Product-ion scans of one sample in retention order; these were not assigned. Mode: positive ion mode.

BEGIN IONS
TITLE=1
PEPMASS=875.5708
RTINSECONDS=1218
875.5710 100
265.9630 1
226.9524 2
END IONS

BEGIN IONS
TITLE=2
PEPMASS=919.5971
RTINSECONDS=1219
919.5964 100
END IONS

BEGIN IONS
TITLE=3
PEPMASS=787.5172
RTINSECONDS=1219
787.5177 100
226.9521 2
195.0028 2
END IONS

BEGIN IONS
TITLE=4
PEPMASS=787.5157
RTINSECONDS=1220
787.5170 100
226.9519 1
END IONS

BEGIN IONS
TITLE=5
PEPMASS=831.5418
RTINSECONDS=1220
831.5417 100
226.9499 2
END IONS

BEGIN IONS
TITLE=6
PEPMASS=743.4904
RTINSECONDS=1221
743.4899 100
265.9621 3
226.9515 3
195.0027 5
END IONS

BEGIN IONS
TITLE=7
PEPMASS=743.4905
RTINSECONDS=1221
743.4901 100
265.9610 2
226.9511 4
195.0025 4
90.9764 2
END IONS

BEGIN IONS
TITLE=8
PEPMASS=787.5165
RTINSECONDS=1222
787.5157 100
226.9508 3
END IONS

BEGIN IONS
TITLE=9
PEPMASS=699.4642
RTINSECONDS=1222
699.4642 100
362.9267 5
226.9514 18
90.9762 6
END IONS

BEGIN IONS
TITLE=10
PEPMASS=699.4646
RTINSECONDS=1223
699.4637 100
362.9269 3
226.9513 20
90.9765 7
END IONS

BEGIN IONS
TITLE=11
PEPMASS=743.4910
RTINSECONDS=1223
743.4904 100
265.9618 5
226.9521 6
195.0029 9
129.9865 2
END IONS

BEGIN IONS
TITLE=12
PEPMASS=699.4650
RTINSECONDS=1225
699.4656 100
362.9282 5
226.9514 31
90.9766 7
END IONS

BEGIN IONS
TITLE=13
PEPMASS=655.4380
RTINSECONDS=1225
655.4379 100
115.0863 5
70.0646 4
END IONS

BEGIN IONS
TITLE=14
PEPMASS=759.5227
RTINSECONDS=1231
759.5214 100
226.9512 6
90.9766 3
END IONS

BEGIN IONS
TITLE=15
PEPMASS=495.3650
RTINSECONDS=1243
495.3651 100
226.9514 15
158.9633 7
90.9769 5
END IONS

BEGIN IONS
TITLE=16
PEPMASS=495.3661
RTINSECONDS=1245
495.3658 100
226.9519 14
158.9639 5
90.9767 3
END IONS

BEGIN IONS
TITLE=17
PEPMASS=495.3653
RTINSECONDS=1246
495.3648 100
226.9510 19
158.9645 10
90.9765 7
END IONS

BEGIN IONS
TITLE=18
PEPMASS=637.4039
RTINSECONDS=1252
637.4031 100
362.9284 5
226.9518 24
90.9765 12
END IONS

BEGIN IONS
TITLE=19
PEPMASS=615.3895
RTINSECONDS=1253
615.3889 100
199.1331 2
END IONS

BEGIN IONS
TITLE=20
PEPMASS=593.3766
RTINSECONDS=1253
593.3760 100
199.1336 2
END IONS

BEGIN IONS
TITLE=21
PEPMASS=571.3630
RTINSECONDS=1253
571.3624 100
END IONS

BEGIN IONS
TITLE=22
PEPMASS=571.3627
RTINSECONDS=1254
571.3627 100
END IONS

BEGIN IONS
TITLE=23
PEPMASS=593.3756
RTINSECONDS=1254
593.3762 100
199.1325 2
END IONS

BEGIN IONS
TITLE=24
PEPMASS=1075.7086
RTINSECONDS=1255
1075.7100 100
903.5989 3
793.4528 5
226.9508 3
END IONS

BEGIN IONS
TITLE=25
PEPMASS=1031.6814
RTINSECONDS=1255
1031.6821 100
226.9524 3
90.9764 2
END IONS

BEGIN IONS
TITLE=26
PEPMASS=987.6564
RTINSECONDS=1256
987.6559 100
END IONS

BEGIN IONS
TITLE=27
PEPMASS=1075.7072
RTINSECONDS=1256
1075.7078 100
226.9512 3
END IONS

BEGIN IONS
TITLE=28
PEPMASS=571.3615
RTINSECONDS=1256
571.3618 100
END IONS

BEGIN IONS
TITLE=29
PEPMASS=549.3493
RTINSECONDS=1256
549.3487 100
END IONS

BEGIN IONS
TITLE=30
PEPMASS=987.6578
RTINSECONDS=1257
987.6563 100
226.9515 3
END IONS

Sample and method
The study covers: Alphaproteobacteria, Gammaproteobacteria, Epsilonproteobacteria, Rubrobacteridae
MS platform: maXis
Preparation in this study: Cultures (100 mL, mostly ASW/HD 1:10) grown 3-5 days; biomass extracted with acetone, reconstituted in acetonitrile; UPLC C18 column, positive ESI, Bruker maXis HD QToF, data-dependent MS/MS.
Method: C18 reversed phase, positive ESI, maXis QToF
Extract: acetone extract of biomass
Material: bacterial cells
Project: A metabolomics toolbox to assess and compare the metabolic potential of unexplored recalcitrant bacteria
